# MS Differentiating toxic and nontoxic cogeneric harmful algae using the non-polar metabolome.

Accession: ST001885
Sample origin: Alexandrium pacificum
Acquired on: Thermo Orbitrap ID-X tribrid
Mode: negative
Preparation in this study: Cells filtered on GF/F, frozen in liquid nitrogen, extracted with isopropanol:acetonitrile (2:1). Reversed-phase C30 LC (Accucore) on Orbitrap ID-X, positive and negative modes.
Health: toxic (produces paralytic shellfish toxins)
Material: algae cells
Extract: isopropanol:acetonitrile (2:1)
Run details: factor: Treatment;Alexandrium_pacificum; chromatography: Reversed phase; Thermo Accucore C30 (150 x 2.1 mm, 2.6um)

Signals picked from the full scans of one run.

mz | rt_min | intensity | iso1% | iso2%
1061.450 | 6.63 | 2.0e5 | 89 | 103
1025.697 | 6.63 | 1.2e5 | - | -
917.484 | 6.63 | 1.1e5 | - | -
859.667 | 6.63 | 1.0e5 | 54 | -
771.615 | 6.63 | 1.0e5 | - | -
905.652 | 6.63 | 9.1e4 | - | -
897.539 | 6.64 | 4.0e5 | 69 | -
1372.763 | 6.64 | 3.6e5 | 80 | -
851.677 | 6.64 | 2.6e5 | 52 | 24
1169.919 | 6.64 | 1.1e5 | - | -
989.686 | 6.64 | 9.2e4 | - | -
713.557 | 6.64 | 8.9e4 | - | -
172.832 | 6.64 | 8.6e4 | - | -
1149.762 | 6.64 | 8.6e4 | - | -
170.833 | 6.65 | 2.7e5 | - | -
777.662 | 6.65 | 2.6e5 | 68 | -
1033.724 | 6.65 | 2.3e5 | 78 | -
1025.730 | 6.65 | 2.2e5 | 92 | -
168.836 | 6.65 | 2.0e5 | - | -
674.886 | 6.65 | 1.9e5 | - | -
695.547 | 6.65 | 1.8e5 | - | -
898.691 | 6.65 | 1.6e5 | 84 | -
973.678 | 6.65 | 1.3e5 | 77 | -
1437.886 | 6.65 | 1.2e5 | - | -
953.713 | 6.65 | 9.2e4 | 82 | -
1005.597 | 6.65 | 9.0e4 | 70 | -
1031.708 | 6.65 | 8.7e4 | - | -
367.003 | 6.65 | 8.6e4 | - | -
704.584 | 6.66 | 4.6e5 | 53 | -
805.632 | 6.66 | 3.2e5 | 59 | -
1073.731 | 6.66 | 2.8e5 | 61 | -
172.830 | 6.66 | 2.0e5 | - | -
633.582 | 6.66 | 8.8e4 | - | -
1039.702 | 6.67 | 1.7e5 | 60 | -
1031.789 | 6.67 | 1.5e5 | 83 | -
1079.715 | 6.67 | 1.3e5 | - | -
695.032 | 6.67 | 9.9e4 | - | -
711.027 | 6.67 | 9.4e4 | - | -
399.009 | 6.67 | 9.4e4 | - | -
401.005 | 6.67 | 9.4e4 | - | -
447.007 | 6.67 | 9.2e4 | - | -
155.011 | 6.67 | 9.0e4 | - | -
998.723 | 6.67 | 8.7e4 | 71 | -
338.988 | 6.67 | 8.6e4 | - | -
367.003 | 6.67 | 8.6e4 | - | -
1211.689 | 6.68 | 1.1e5 | 83 | -
1051.747 | 6.68 | 9.3e4 | - | -
284.997 | 6.68 | 8.8e4 | - | -
844.595 | 6.69 | 2.2e5 | 35 | -
924.707 | 6.69 | 1.7e5 | 60 | -
231.932 | 6.69 | 1.7e5 | - | -
195.811 | 6.69 | 1.7e5 | - | -
197.808 | 6.69 | 1.4e5 | - | -
1470.369 | 6.70 | 3.4e5 | 93 | 68
1469.367 | 6.70 | 2.3e5 | - | -
719.692 | 6.70 | 1.9e5 | - | -
1053.745 | 6.70 | 9.4e4 | - | -
1049.697 | 6.70 | 8.8e4 | - | -
1359.878 | 6.71 | 9.2e4 | 129 | -
724.610 | 6.72 | 2.4e5 | 49 | -
877.693 | 6.72 | 1.1e5 | - | -
1868.444 | 6.73 | 5.6e5 | 119 | 63
946.692 | 6.73 | 3.7e5 | 52 | 22
705.576 | 6.73 | 3.4e5 | 42 | -
1270.824 | 6.73 | 3.0e5 | 67 | -
1021.736 | 6.73 | 1.3e5 | - | -
856.689 | 6.74 | 2.1e5 | 76 | -
561.036 | 6.74 | 9.5e4 | - | -
1936.430 | 6.74 | 9.2e4 | 86 | -
1119.779 | 6.75 | 1.5e5 | - | -
1092.695 | 6.75 | 1.3e5 | - | -
348.992 | 6.75 | 9.3e4 | - | -
1001.697 | 6.76 | 4.5e5 | 69 | -
720.371 | 6.76 | 3.4e5 | 38 | -
1409.894 | 6.76 | 2.0e5 | 79 | -
903.636 | 6.76 | 1.4e5 | 74 | -
1129.760 | 6.76 | 1.2e5 | 81 | -
680.631 | 6.76 | 8.5e4 | - | -
861.683 | 6.77 | 3.4e5 | 53 | 20
901.549 | 6.77 | 2.5e5 | 61 | -
939.671 | 6.77 | 1.5e5 | 40 | -
1071.820 | 6.77 | 1.2e5 | 82 | -
829.684 | 6.77 | 1.1e5 | - | -
950.723 | 6.77 | 1.0e5 | - | -
912.707 | 6.77 | 1.0e5 | - | -
887.699 | 6.78 | 3.1e5 | 78 | 20
785.575 | 6.78 | 1.4e5 | 50 | -
1543.386 | 6.79 | 2.3e5 | 130 | -
1101.763 | 6.79 | 1.2e5 | - | -
905.640 | 6.80 | 1.8e5 | 47 | -
1309.862 | 6.80 | 1.7e5 | 68 | -
1033.724 | 6.81 | 2.3e5 | 67 | -
368.999 | 6.81 | 9.0e4 | - | -
944.741 | 6.82 | 1.9e5 | 67 | -
1001.709 | 6.82 | 1.5e5 | 68 | -
959.740 | 6.82 | 1.2e5 | - | -
647.598 | 6.82 | 1.0e5 | - | -
720.696 | 6.82 | 9.7e4 | - | -
495.029 | 6.82 | 9.2e4 | - | -
1151.778 | 6.83 | 4.9e5 | 77 | 38
1193.750 | 6.83 | 3.4e5 | 89 | 35
855.702 | 6.83 | 1.9e5 | 62 | -
955.740 | 6.83 | 1.5e5 | 70 | -
1133.752 | 6.83 | 1.5e5 | 102 | -
921.704 | 6.83 | 1.1e5 | - | -
577.556 | 6.83 | 1.1e5 | 51 | -
1157.752 | 6.83 | 9.9e4 | 98 | -
827.677 | 6.84 | 4.9e5 | 67 | -
689.682 | 6.84 | 3.4e5 | 51 | -
1005.756 | 6.84 | 2.4e5 | - | -
1266.068 | 6.84 | 2.4e5 | 72 | -
753.531 | 6.84 | 1.9e5 | - | -
693.615 | 6.84 | 1.7e5 | 45 | -
817.647 | 6.84 | 1.4e5 | - | -
1292.067 | 6.84 | 1.4e5 | - | -
817.766 | 6.84 | 1.4e5 | 62 | -
949.735 | 6.84 | 1.3e5 | 52 | -
831.781 | 6.84 | 1.3e5 | 78 | -
819.781 | 6.84 | 1.3e5 | - | -
481.463 | 6.84 | 1.1e5 | - | -
889.823 | 6.84 | 9.5e4 | - | -
701.549 | 6.84 | 9.2e4 | - | -
579.572 | 6.84 | 9.0e4 | - | -
349.012 | 6.84 | 8.8e4 | - | -
738.625 | 6.84 | 8.6e4 | - | -
977.709 | 6.85 | 3.4e5 | 69 | 19
957.683 | 6.85 | 2.7e5 | 67 | -
711.559 | 6.85 | 2.1e5 | - | -
1106.747 | 6.85 | 2.0e5 | 55 | -
641.536 | 6.85 | 1.8e5 | 39 | 57
495.479 | 6.85 | 1.7e5 | - | -
1056.772 | 6.85 | 1.6e5 | 78 | -
861.792 | 6.85 | 1.6e5 | 42 | -
773.739 | 6.85 | 1.1e5 | - | -
537.526 | 6.85 | 1.1e5 | - | -
481.013 | 6.85 | 9.3e4 | - | -
859.849 | 6.85 | 9.0e4 | - | -
816.577 | 6.85 | 8.6e4 | - | -
1051.746 | 6.85 | 4.2e5 | 84 | -
293.176 | 6.85 | 4.2e5 | 24 | -
345.104 | 6.85 | 3.2e5 | 16 | -
787.755 | 6.85 | 2.4e5 | 58 | -
789.770 | 6.85 | 2.4e5 | - | -
775.755 | 6.85 | 2.3e5 | 60 | -
845.797 | 6.85 | 2.3e5 | 83 | -
805.766 | 6.85 | 1.8e5 | 73 | -
805.657 | 6.85 | 1.7e5 | - | -
173.436 | 6.85 | 1.4e5 | - | -
789.734 | 6.85 | 1.4e5 | 77 | -
607.603 | 6.85 | 1.3e5 | 59 | -
591.572 | 6.85 | 1.1e5 | - | -
903.839 | 6.85 | 1.1e5 | 75 | -
983.698 | 6.85 | 8.7e4 | - | -
747.724 | 6.86 | 5.5e5 | 59 | 18
1053.762 | 6.86 | 4.2e5 | 82 | 29
1171.732 | 6.86 | 3.8e5 | 70 | 29
231.932 | 6.86 | 2.2e5 | - | -
1617.405 | 6.86 | 2.2e5 | 127 | -
791.750 | 6.86 | 1.8e5 | 52 | -
1196.842 | 6.86 | 1.8e5 | 84 | -
1177.793 | 6.86 | 1.7e5 | 59 | -
1335.878 | 6.86 | 1.7e5 | 75 | -
173.435 | 6.86 | 1.5e5 | - | -
914.731 | 6.86 | 1.4e5 | - | -
593.587 | 6.86 | 1.4e5 | 40 | -
661.614 | 6.86 | 1.3e5 | - | -
523.511 | 6.86 | 1.2e5 | - | -
417.000 | 6.86 | 9.2e4 | - | -
449.007 | 6.86 | 8.7e4 | - | -
926.723 | 6.87 | 3.5e5 | 62 | 21
170.833 | 6.87 | 1.6e5 | - | -
509.495 | 6.87 | 1.3e5 | - | -
719.729 | 6.87 | 9.0e4 | - | -
879.709 | 6.88 | 4.0e5 | 69 | -
1127.777 | 6.88 | 3.8e5 | - | -
1083.736 | 6.88 | 1.5e5 | 76 | -
172.830 | 6.88 | 8.7e4 | - | -
1222.858 | 6.89 | 2.6e5 | 82 | 38
1006.758 | 6.89 | 1.9e5 | 56 | -
1077.762 | 6.89 | 1.8e5 | 64 | -
1053.741 | 6.89 | 1.6e5 | 84 | -
1079.778 | 6.89 | 1.4e5 | 84 | -
803.608 | 6.89 | 1.0e5 | - | -
805.693 | 6.90 | 2.4e5 | 67 | -
1071.701 | 6.90 | 1.7e5 | 78 | -
1106.789 | 6.90 | 1.5e5 | 61 | -
765.625 | 6.90 | 1.5e5 | 44 | -
953.742 | 6.90 | 9.7e4 | - | -
904.411 | 6.90 | 8.8e4 | - | -
1029.730 | 6.91 | 2.9e5 | 46 | -
905.725 | 6.91 | 2.6e5 | 66 | 19
1359.878 | 6.91 | 1.6e5 | 83 | 47
1210.857 | 6.92 | 2.2e5 | 68 | -
929.694 | 6.92 | 9.7e4 | - | -
1692.425 | 6.93 | 2.0e5 | 95 | 77
1052.791 | 6.93 | 1.8e5 | 67 | -
952.738 | 6.93 | 1.8e5 | - | -
728.641 | 6.93 | 9.3e4 | - | -
1026.775 | 6.93 | 9.3e4 | - | -
1031.745 | 6.94 | 5.0e5 | 57 | 23
1236.873 | 6.94 | 3.0e5 | 88 | 28
1073.836 | 6.94 | 2.8e5 | 79 | 33
859.751 | 6.94 | 2.2e5 | 69 | -
1051.834 | 6.94 | 1.7e5 | 63 | -
761.739 | 6.94 | 1.4e5 | 49 | -
1205.825 | 6.94 | 1.4e5 | 78 | -
797.383 | 6.94 | 1.1e5 | - | -
1409.895 | 6.95 | 2.7e5 | 114 | 50
959.699 | 6.95 | 2.4e5 | 64 | 30
885.767 | 6.95 | 1.7e5 | 59 | -
927.694 | 6.95 | 1.5e5 | 60 | -
159.975 | 6.95 | 1.4e5 | - | -
1222.909 | 6.95 | 1.3e5 | - | -
827.677 | 6.95 | 1.1e5 | 67 | -
697.579 | 6.95 | 1.1e5 | 50 | -
1691.425 | 6.95 | 9.5e4 | - | -
1054.806 | 6.96 | 1.0e5 | - | -
1080.822 | 6.97 | 1.4e5 | - | -
1159.768 | 6.97 | 1.3e5 | - | -
985.715 | 6.97 | 1.8e5 | 89 | 37
953.710 | 6.97 | 9.8e4 | - | -
956.742 | 6.98 | 1.5e5 | - | -
940.738 | 6.98 | 1.2e5 | 62 | -
1262.940 | 6.99 | 2.2e5 | 61 | -
1309.863 | 6.99 | 1.9e5 | 61 | -
1061.755 | 6.99 | 1.2e5 | 75 | -
1003.746 | 6.99 | 1.1e5 | - | -
829.693 | 6.99 | 8.8e4 | 58 | -
1766.444 | 7.00 | 1.8e5 | 104 | 104
1135.768 | 7.00 | 1.4e5 | 87 | -
889.714 | 7.00 | 9.8e4 | - | -
1014.775 | 7.00 | 9.7e4 | 60 | -
401.005 | 7.00 | 8.7e4 | - | -
351.008 | 7.00 | 8.7e4 | - | -
1040.791 | 7.01 | 5.2e5 | 75 | 27
1537.901 | 7.01 | 3.3e5 | 94 | 52
944.735 | 7.01 | 2.5e5 | 54 | -
752.641 | 7.01 | 1.3e5 | 53 | -
732.732 | 7.01 | 1.1e5 | - | -
173.436 | 7.01 | 9.7e4 | - | -
1036.783 | 7.02 | 1.2e5 | 69 | -
1134.794 | 7.02 | 1.1e5 | - | -
768.446 | 7.02 | 9.1e4 | 112 | -
967.702 | 7.02 | 9.1e4 | 73 | -
1121.750 | 7.03 | 3.4e5 | 69 | 27
1094.838 | 7.03 | 1.8e5 | - | -
945.683 | 7.04 | 2.4e5 | 64 | 19
665.620 | 7.04 | 9.1e4 | - | -
708.662 | 7.04 | 8.8e4 | - | -
748.403 | 7.05 | 2.4e5 | 38 | -
831.709 | 7.05 | 1.8e5 | 62 | -
731.729 | 7.05 | 1.7e5 | - | -
1147.765 | 7.05 | 9.8e4 | 90 | -
721.647 | 7.05 | 8.8e4 | - | -
924.731 | 7.06 | 1.7e5 | 82 | -
1028.791 | 7.07 | 3.3e5 | 77 | 18
1273.813 | 7.07 | 1.1e5 | 87 | -
1131.776 | 7.07 | 9.9e4 | - | -
1105.793 | 7.07 | 8.6e4 | 67 | -
1840.462 | 7.08 | 1.7e5 | 89 | 101
1085.752 | 7.08 | 1.2e5 | 97 | -
1011.730 | 7.08 | 1.2e5 | 64 | -
1231.840 | 7.08 | 1.0e5 | 70 | -
829.802 | 7.08 | 9.6e4 | - | -
817.802 | 7.08 | 9.5e4 | - | -
1122.794 | 7.08 | 8.7e4 | 76 | -
1111.768 | 7.09 | 4.5e5 | 75 | 33
1083.832 | 7.09 | 1.4e5 | - | -
1099.732 | 7.09 | 9.1e4 | 83 | -
1137.783 | 7.10 | 2.1e5 | 68 | 22
1057.760 | 7.10 | 1.1e5 | 83 | -
899.624 | 7.10 | 9.2e4 | - | -
958.751 | 7.10 | 8.6e4 | 80 | -
954.754 | 7.10 | 1.0e5 | 83 | -
789.771 | 7.11 | 1.7e5 | 61 | -
1263.830 | 7.11 | 1.5e5 | 86 | 33
933.756 | 7.12 | 3.1e5 | 63 | -
712.578 | 7.12 | 2.1e5 | - | -
926.746 | 7.13 | 2.3e5 | 60 | 20
881.724 | 7.13 | 1.3e5 | 50 | -
887.844 | 7.13 | 9.9e4 | - | -
1060.804 | 7.14 | 2.0e5 | 58 | -
887.783 | 7.15 | 2.7e5 | 53 | -
957.725 | 7.15 | 1.6e5 | 71 | -
759.760 | 7.16 | 4.1e5 | 63 | 18
1365.976 | 7.16 | 2.2e5 | - | -
1148.810 | 7.16 | 1.7e5 | 61 | -
1162.826 | 7.16 | 1.7e5 | 70 | 29
913.798 | 7.16 | 1.7e5 | 61 | -
1037.780 | 7.16 | 1.5e5 | 66 | -
944.736 | 7.16 | 8.6e4 | 69 | -
983.743 | 7.16 | 8.5e4 | - | -
1060.768 | 7.17 | 1.5e5 | 65 | -
1565.932 | 7.19 | 2.4e5 | 120 | 57
982.744 | 7.19 | 1.2e5 | - | -
955.725 | 7.19 | 1.1e5 | - | -
351.008 | 7.21 | 8.7e4 | - | -
1108.853 | 7.22 | 1.9e5 | 81 | 33
981.741 | 7.22 | 1.8e5 | - | -
1067.827 | 7.22 | 1.3e5 | - | -
1989.497 | 7.22 | 1.0e5 | 93 | 86
158.975 | 7.23 | 4.8e5 | - | -
1465.900 | 7.23 | 1.6e5 | 88 | 33
928.762 | 7.25 | 1.5e5 | 54 | -
241.011 | 7.25 | 1.1e5 | - | -
1386.946 | 7.26 | 1.5e5 | 57 | -
1624.151 | 7.27 | 2.0e5 | 86 | -
780.672 | 7.27 | 1.4e5 | 48 | -
1091.845 | 7.28 | 9.0e4 | 76 | -
1082.838 | 7.29 | 3.1e5 | 68 | 22
1056.822 | 7.29 | 1.2e5 | 60 | -
749.678 | 7.30 | 1.9e5 | 40 | -
978.777 | 7.30 | 1.8e5 | 73 | 28
1162.825 | 7.30 | 9.7e4 | 70 | -
1051.796 | 7.31 | 9.0e4 | - | -
1139.799 | 7.32 | 2.4e5 | 58 | 26
1383.928 | 7.33 | 3.9e5 | 77 | 51
776.434 | 7.34 | 1.6e5 | 39 | -
1265.846 | 7.34 | 1.3e5 | 108 | 49
1062.820 | 7.35 | 1.7e5 | 68 | 27
878.746 | 7.36 | 1.9e5 | 63 | -
1097.857 | 7.36 | 1.4e5 | 43 | -
401.005 | 7.36 | 8.9e4 | - | -
841.638 | 7.37 | 9.9e4 | 57 | -
1537.166 | 7.38 | 1.8e5 | 94 | 51
1511.151 | 7.38 | 9.6e4 | 84 | -
859.667 | 7.38 | 8.9e4 | 55 | -
1011.773 | 7.40 | 2.1e5 | 56 | 25
1449.114 | 7.40 | 8.9e4 | 120 | -
1523.055 | 7.41 | 1.8e5 | 91 | 37
873.683 | 7.41 | 1.1e5 | 81 | -
593.082 | 7.42 | 1.2e5 | - | -
1108.854 | 7.47 | 1.5e5 | 79 | -
1569.979 | 7.48 | 1.0e5 | - | -
1588.085 | 7.48 | 1.2e5 | 121 | 45
1453.932 | 7.49 | 1.3e5 | 112 | 74
1411.960 | 7.50 | 1.6e5 | 132 | 70
801.807 | 7.50 | 1.5e5 | 69 | -
904.762 | 7.51 | 1.6e5 | 62 | -
1635.166 | 7.51 | 1.3e5 | 114 | 69
930.778 | 7.52 | 1.3e5 | 54 | -
337.029 | 7.52 | 1.1e5 | - | -
959.757 | 7.52 | 9.6e4 | 54 | -
880.741 | 7.53 | 3.3e5 | 69 | 20
950.433 | 7.54 | 3.1e5 | 55 | 13
1488.053 | 7.54 | 1.8e5 | 87 | 47
1514.069 | 7.57 | 2.1e5 | 77 | 44
368.999 | 7.57 | 9.6e4 | - | -
1451.129 | 7.60 | 1.5e5 | 81 | -
1477.145 | 7.61 | 2.7e5 | 109 | 51
1503.162 | 7.63 | 1.0e5 | - | -
906.778 | 7.64 | 2.2e5 | 66 | 26
1579.213 | 7.64 | 8.9e4 | 93 | 52
1502.069 | 7.65 | 1.2e5 | 107 | 60
1540.085 | 7.66 | 1.4e5 | 80 | 53
1528.084 | 7.68 | 9.5e4 | 101 | 56
1616.116 | 7.70 | 9.0e4 | 103 | -
1019.845 | 7.71 | 3.4e5 | 76 | 28
1439.991 | 7.72 | 1.3e5 | 108 | 60
995.735 | 7.76 | 2.1e5 | 58 | -
1516.085 | 7.80 | 5.5e5 | 88 | 50
1542.101 | 7.82 | 1.1e5 | 106 | 58
452.923 | 7.85 | 1.5e5 | - | -
384.935 | 7.86 | 1.8e5 | - | -
1630.153 | 7.86 | 1.2e5 | 96 | 51
473.005 | 7.87 | 1.3e5 | - | -
391.001 | 7.88 | 1.8e5 | - | -
978.464 | 7.88 | 1.2e5 | 46 | -
401.005 | 7.88 | 9.2e4 | - | -
341.145 | 7.89 | 1.3e5 | - | -
226.995 | 7.89 | 1.1e5 | - | -
1530.101 | 7.91 | 1.4e5 | 99 | 42
1519.192 | 7.94 | 9.9e4 | 104 | 50
1644.170 | 7.95 | 4.4e5 | 115 | 63
1618.153 | 7.95 | 2.7e5 | 86 | 44
1247.822 | 7.99 | 1.3e5 | 95 | 38
1544.116 | 8.06 | 1.0e5 | 95 | 59
661.030 | 8.11 | 9.2e4 | - | -
174.956 | 8.12 | 1.0e5 | - | -
452.923 | 8.21 | 2.5e5 | - | -
384.935 | 8.21 | 2.5e5 | - | -
520.911 | 8.22 | 9.2e4 | - | -
351.008 | 8.25 | 9.1e4 | - | -
949.751 | 8.26 | 1.1e5 | 52 | -
257.052 | 8.27 | 2.1e5 | - | -
397.889 | 8.27 | 1.1e5 | - | -
180.973 | 8.28 | 3.4e5 | - | -
437.023 | 8.28 | 1.6e5 | - | -
419.032 | 8.28 | 1.3e5 | - | -
226.995 | 8.28 | 9.4e4 | - | -
405.071 | 8.28 | 9.3e4 | - | -
479.091 | 8.29 | 1.4e5 | - | -
368.999 | 8.32 | 1.1e5 | - | -
194.989 | 8.32 | 8.8e4 | - | -
1333.068 | 8.36 | 9.6e4 | 106 | -
351.008 | 8.36 | 8.7e4 | - | -
1359.084 | 8.37 | 1.1e5 | 89 | -
442.894 | 8.38 | 1.0e5 | - | -
383.014 | 8.38 | 9.0e4 | - | -
520.911 | 8.39 | 2.2e5 | - | -
